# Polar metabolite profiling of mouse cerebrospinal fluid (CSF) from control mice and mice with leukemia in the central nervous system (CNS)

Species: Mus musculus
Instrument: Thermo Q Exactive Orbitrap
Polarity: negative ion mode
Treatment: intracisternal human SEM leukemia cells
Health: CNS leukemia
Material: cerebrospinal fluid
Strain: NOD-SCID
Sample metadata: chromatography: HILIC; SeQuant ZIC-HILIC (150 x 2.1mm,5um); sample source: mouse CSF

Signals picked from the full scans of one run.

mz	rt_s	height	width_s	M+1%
460.901	425	6.4e5	44	-
421.064	425	4.9e5	13	-
216.023	425	4.6e5	25	-
271.027	425	4.5e5	20	-
203.023	425	4.4e5	16	-
287.041	426	3.3e6	26	14
451.074	426	8.9e5	14	27
306.064	426	8.0e5	16	-
127.999	426	6.3e5	33	-
333.063	426	4.8e5	39	-
201.026	428	2.9e6	24	-
430.018	428	2.5e6	17	22
168.030	428	4.9e5	29	-
217.083	428	4.6e5	8	-
411.043	429	7.8e5	9	-
351.075	430	4.5e6	13	17
290.069	430	1.5e6	8	-
350.078	430	1.4e6	10	-
279.053	430	1.4e6	10	11
355.052	430	1.2e6	9	-
337.041	430	1.1e6	18	15
397.026	430	6.3e5	16	-
392.101	430	5.1e5	12	40
423.079	430	4.9e5	10	-
334.059	431	8.9e5	17	-
288.054	431	7.8e5	59	-
122.086	431	4.2e6	21	-
350.976	431	3.7e6	3	15
433.080	431	1.4e6	14	16
422.996	431	1.1e6	3	-
178.072	431	6.5e5	11	-
173.019	431	6.5e5	8	-
217.003	431	6.4e5	16	-
317.033	431	6.4e5	22	-
379.007	431	5.8e5	10	-
243.099	431	5.2e5	8	-
427.941	431	4.9e5	3	-
327.057	432	3.9e6	5	12
369.014	432	1.9e6	5	-
295.056	432	9.3e5	17	-
403.089	432	5.9e5	14	-
391.089	432	5.5e5	7	-
116.035	433	3.5e6	29	-
345.028	433	2.9e6	10	-
465.070	433	2.4e6	8	16
116.072	433	2.2e6	19	-
313.057	433	1.9e6	8	-
290.059	433	1.8e6	9	-
315.073	433	1.8e6	8	16
164.028	433	1.7e6	11	-
539.008	433	1.4e6	5	-
169.018	433	1.4e6	8	-
321.064	433	1.4e6	9	-
361.059	433	1.4e6	4	-
322.123	433	1.3e6	8	16
495.080	433	1.3e6	6	-
271.057	433	1.0e6	6	-
473.075	433	8.2e5	5	-
142.051	433	7.5e5	19	-
347.063	433	7.3e5	16	36
403.069	433	7.2e5	12	-
464.073	433	6.5e5	7	-
386.974	433	6.3e5	10	-
434.063	433	5.8e5	8	-
318.064	433	5.3e5	5	-
333.084	433	5.2e5	5	-
133.041	433	5.0e5	11	-
445.078	433	4.9e5	3	43
305.070	433	4.7e5	13	-
279.072	433	4.4e5	8	-
507.081	434	2.2e6	5	33
379.069	434	1.8e6	6	-
313.104	434	6.4e5	11	-
506.083	434	5.9e5	6	-
378.075	434	4.8e5	6	-
331.068	434	5.5e6	12	14
730.993	434	4.4e6	5	-
133.014	434	4.4e6	21	-
165.067	434	3.9e6	29	-
407.065	434	3.8e6	5	15
151.051	434	3.1e6	8	-
395.047	434	2.7e6	15	-
187.073	434	2.5e6	8	-
557.019	434	2.3e6	5	-
247.046	434	2.2e6	27	-
362.042	434	2.1e6	17	-
363.075	434	2.0e6	4	-
152.035	434	1.8e6	29	-
274.057	434	1.7e6	10	-
406.069	434	1.6e6	4	-
588.040	434	1.5e6	6	28
203.056	434	1.4e6	6	-
389.054	434	1.4e6	5	-
169.062	434	1.4e6	11	-
246.062	434	1.4e6	8	-
364.058	434	1.4e6	5	-
258.062	434	1.4e6	5	-
368.982	434	1.4e6	5	-
463.091	434	1.4e6	5	-
333.046	434	1.2e6	13	-
421.080	434	1.1e6	7	-
91.249	434	1.1e6	8	-
283.046	434	1.0e6	6	-
452.041	434	1.0e6	6	-
147.066	434	9.9e5	10	-
569.020	434	9.7e5	5	-
237.062	434	9.6e5	7	-
112.012	434	9.4e5	19	-
199.073	434	9.3e5	10	-
320.080	434	9.2e5	4	-
102.020	434	9.2e5	11	-
349.059	434	9.0e5	16	-
276.073	434	8.9e5	9	-
511.088	434	8.9e5	5	-
392.053	434	8.9e5	5	-
172.062	434	8.5e5	29	-
202.072	434	8.2e5	19	-
409.081	434	8.0e5	5	-
344.031	434	7.8e5	12	-
286.057	434	7.7e5	9	-
451.091	434	7.7e5	6	-
257.011	434	7.4e5	3	-
345.064	434	6.8e5	8	-
98.025	434	6.8e5	8	-
256.047	434	6.5e5	11	-
334.022	434	5.7e5	15	-
417.068	434	5.7e5	8	-
303.084	434	5.6e5	10	-
227.068	434	5.6e5	8	-
435.095	434	5.5e5	5	-
273.062	434	5.4e5	6	-
218.067	434	5.2e5	10	-
393.085	434	4.8e5	8	-
288.073	434	4.7e5	11	-
362.080	434	4.7e5	5	-
274.038	434	4.5e5	5	-
420.084	434	4.5e5	5	-
475.090	434	4.4e5	6	-
346.079	434	4.3e5	6	-
246.030	435	3.2e6	5	11
319.048	435	3.1e6	7	-
292.011	435	2.8e6	8	7
300.073	435	2.8e6	6	-
364.070	435	2.5e6	5	27
435.060	435	2.5e6	14	14
400.056	435	2.0e6	5	-
255.062	435	1.7e6	7	-
273.073	435	1.7e6	17	-
389.074	435	1.7e6	12	36
437.075	435	1.5e6	5	-
234.062	435	1.2e6	5	-
377.073	435	1.1e6	12	-
303.073	435	1.1e6	6	-
385.090	435	1.1e6	12	-
395.064	435	1.0e6	5	-
579.103	435	7.9e5	5	-
436.091	435	7.9e5	6	-
447.060	435	6.6e5	22	-
319.035	435	6.3e5	3	-
273.042	435	5.6e5	5	-
504.987	435	5.6e5	5	-
399.072	435	5.6e5	6	-
441.070	435	4.3e5	5	-
189.041	436	5.2e6	8	-
329.019	436	5.0e6	4	-
204.051	436	4.7e6	10	-
113.024	436	4.6e6	11	-
173.026	436	4.5e6	8	-
201.041	436	4.2e6	13	-
169.014	436	3.6e6	10	-
419.065	436	3.4e6	7	13
277.037	436	3.3e6	5	-
174.041	436	3.3e6	8	-
155.046	436	3.1e6	10	-
593.960	436	3.1e6	7	25
318.051	436	2.9e6	5	-
249.062	436	2.6e6	8	-
140.035	436	2.5e6	22	-
393.049	436	2.4e6	13	-
277.057	436	2.2e6	8	-
276.053	436	2.1e6	5	-
259.046	436	2.1e6	10	-
301.038	436	2.1e6	5	-
419.051	436	2.0e6	5	-
142.015	436	2.0e6	10	-
149.046	436	1.9e6	13	-
229.035	436	1.8e6	14	-
361.045	436	1.6e6	4	-
106.981	436	1.6e6	6	-
188.057	436	1.6e6	6	-
144.030	436	1.5e6	37	-
272.972	436	1.5e6	5	-
357.048	436	1.5e6	6	27
139.999	436	1.4e6	6	-
183.030	436	1.4e6	30	-
401.041	436	1.3e6	5	-
394.081	436	1.3e6	5	-
122.007	436	1.2e6	8	-
364.961	436	1.2e6	6	-
387.059	436	1.1e6	8	-
418.068	436	1.1e6	7	-
167.005	436	1.1e6	13	-
537.091	436	1.1e6	6	-
73.029	436	1.0e6	40	-
132.030	436	1.0e6	11	-
111.020	436	1.0e6	14	-
232.047	436	9.8e5	6	-
479.085	436	9.8e5	5	-
131.035	436	9.7e5	19	-
231.032	436	9.5e5	4	-
331.048	436	9.1e5	5	-
244.046	436	9.0e5	5	-
91.029	436	8.6e5	5	-
225.041	436	8.6e5	8	-
248.078	436	8.5e5	5	-
347.044	436	8.1e5	14	-
156.030	436	8.0e5	13	-
536.108	436	8.0e5	3	-
275.058	436	7.8e5	8	-
435.080	436	7.6e5	6	-
262.057	436	7.6e5	24	-
220.083	436	7.4e5	12	-
228.052	436	7.3e5	13	-
388.058	436	7.1e5	6	-
327.036	436	6.9e5	8	-
389.040	436	6.6e5	7	-
185.046	436	6.6e5	27	-
183.078	436	6.3e5	14	-
246.043	436	6.2e5	7	-
449.060	436	5.9e5	6	-
184.025	436	5.8e5	29	-
229.083	436	5.1e5	5	-
494.097	436	4.7e5	6	-
437.094	436	4.6e5	6	-
183.041	436	4.6e5	10	-
371.063	436	4.6e5	3	-
291.008	436	4.6e5	5	-
416.052	436	4.6e5	13	-
343.034	436	4.5e5	3	-
270.062	436	4.5e5	10	-
637.108	436	4.4e5	6	-
551.106	436	4.3e5	8	-
461.061	437	7.7e5	7	-
245.030	438	3.1e6	24	-
304.068	438	2.8e6	11	-
377.054	438	2.6e6	8	14
77.013	438	2.4e6	8	-
199.025	438	2.4e6	25	-
72.993	438	2.3e6	11	-
433.066	438	2.1e6	6	-
157.026	438	2.0e6	6	-
381.970	438	1.5e6	8	-
205.035	438	1.4e6	14	-
215.068	438	1.2e6	11	-
309.083	438	1.2e6	13	-
317.052	438	1.1e6	22	-
287.008	438	1.1e6	5	-
101.005	438	1.0e6	6	-
292.068	438	1.0e6	11	-
271.046	438	8.7e5	14	-
227.020	438	8.2e5	11	-
75.026	438	7.5e5	6	-
255.015	438	7.4e5	11	-
299.041	438	7.4e5	27	-
446.062	438	7.2e5	10	-
430.067	438	6.9e5	10	-
296.476	438	6.7e5	10	-
419.084	438	6.6e5	14	-
275.996	438	6.1e5	13	-
359.030	438	5.9e5	8	-
353.073	438	5.8e5	5	-
355.976	438	5.8e5	6	-
316.068	438	5.6e5	14	-
157.014	438	5.2e5	8	-
477.053	438	5.2e5	11	-
330.084	438	4.5e5	21	-
355.052	438	4.3e5	5	-
301.076	438	4.3e5	6	-
362.054	439	3.0e6	6	25
350.976	439	2.3e6	8	-
426.938	439	2.2e6	3	-
308.981	439	1.9e6	3	-
244.015	439	1.7e6	7	-
527.008	439	1.7e6	6	23
556.984	439	1.6e6	4	31
394.939	439	1.5e6	5	-
276.988	439	1.1e6	3	-
394.945	439	1.1e6	6	-
504.067	439	7.5e5	5	-
229.987	439	7.1e5	3	-
404.052	439	6.2e5	6	-
681.002	439	4.9e5	5	-
330.016	439	5.4e6	5	-
323.026	439	5.1e6	5	10
353.037	439	4.8e6	11	14
71.014	439	4.2e6	16	-
505.065	439	3.8e6	6	17
365.036	439	3.8e6	10	14
359.063	439	3.3e6	14	26
405.049	439	3.0e6	6	6
463.054	439	3.0e6	10	16
332.031	439	2.4e6	5	-
230.011	439	1.8e6	13	-
387.038	439	1.8e6	6	-
361.078	439	1.8e6	19	-
175.025	439	1.6e6	17	-
289.038	439	1.5e6	8	-
345.047	439	1.2e6	25	-
264.073	439	1.2e6	16	-
153.019	439	1.2e6	35	-
275.004	439	8.6e5	11	-
243.015	439	8.2e5	6	-
345.084	439	7.6e5	10	-
376.058	439	7.4e5	7	-
332.043	439	7.2e5	5	-
359.043	439	6.8e5	16	-
401.054	439	6.7e5	5	-
445.044	439	6.7e5	6	-
313.021	439	6.4e5	7	-
230.067	439	6.4e5	11	-
462.058	439	6.3e5	13	-
477.070	439	6.1e5	13	-
284.042	439	5.8e5	6	-
386.042	439	5.7e5	5	-
259.027	439	5.3e5	8	-
369.047	439	5.3e5	22	-
127.040	439	5.0e5	22	-
533.095	439	4.3e5	6	-
327.960	440	3.0e6	9	-
171.041	441	2.8e6	17	-
289.029	441	1.8e6	14	19
298.003	441	1.4e6	15	-
417.049	441	1.3e6	13	-
142.051	441	9.2e5	52	-
104.035	441	7.5e5	19	-
184.062	441	6.9e5	29	-
376.034	441	6.7e5	8	-
375.038	441	5.6e5	8	-
343.012	441	4.9e5	5	-
333.019	442	3.0e6	10	-
535.075	442	2.7e6	7	18
152.996	442	2.1e6	11	-
277.020	442	2.0e6	5	-
279.036	442	1.8e6	11	-
433.044	442	1.7e6	10	18
231.015	442	1.3e6	5	-
403.033	442	9.7e5	10	-
241.021	442	8.2e5	10	-
274.025	442	7.5e5	6	-
289.021	442	7.4e5	5	-
114.020	442	6.2e5	54	-
373.023	442	6.1e5	10	-
318.738	442	5.9e5	6	-
150.002	442	5.7e5	10	-
264.044	442	5.7e5	16	-
195.030	442	5.5e5	33	-
173.057	442	5.5e5	16	-
432.047	442	4.6e5	10	-
168.030	442	4.3e5	17	-
392.064	443	1.5e6	8	-
534.079	443	7.4e5	7	-
360.026	444	4.6e6	9	-
120.070	444	2.6e6	17	-
315.017	444	1.6e6	6	-
316.740	444	1.2e6	6	-
215.838	444	1.1e6	10	-
200.057	444	9.7e5	25	-
154.051	444	8.6e5	33	-
406.044	444	6.5e5	10	-
112.040	444	6.2e5	38	-
199.991	444	5.3e5	30	-
198.041	444	4.9e5	6	-
197.003	444	4.8e5	16	-
118.999	444	4.8e5	10	-
151.026	444	4.8e5	6	-
467.069	444	4.4e5	8	-
243.062	444	4.4e5	3	-
390.037	445	5.0e6	8	-
425.058	445	1.0e6	10	-
318.933	445	8.7e5	7	-
85.030	445	2.5e6	16	-
159.030	445	2.3e6	24	-
114.056	445	1.5e6	21	-
124.040	445	1.4e6	135	-
360.039	445	1.2e6	13	-
503.049	445	1.0e6	9	-
475.054	445	6.8e5	14	-
130.999	445	6.5e5	22	-
114.999	445	6.1e5	8	-
499.094	445	5.6e5	8	-
455.069	445	5.3e5	8	-
294.994	445	4.9e5	11	-
495.064	445	4.6e5	11	-
387.821	447	1.2e6	14	-
389.820	447	5.7e5	12	-
245.078	447	1.2e6	15	-
181.062	447	7.6e5	21	-
196.025	447	5.6e5	10	-
194.046	447	4.6e5	8	-
166.051	447	4.5e5	38	-
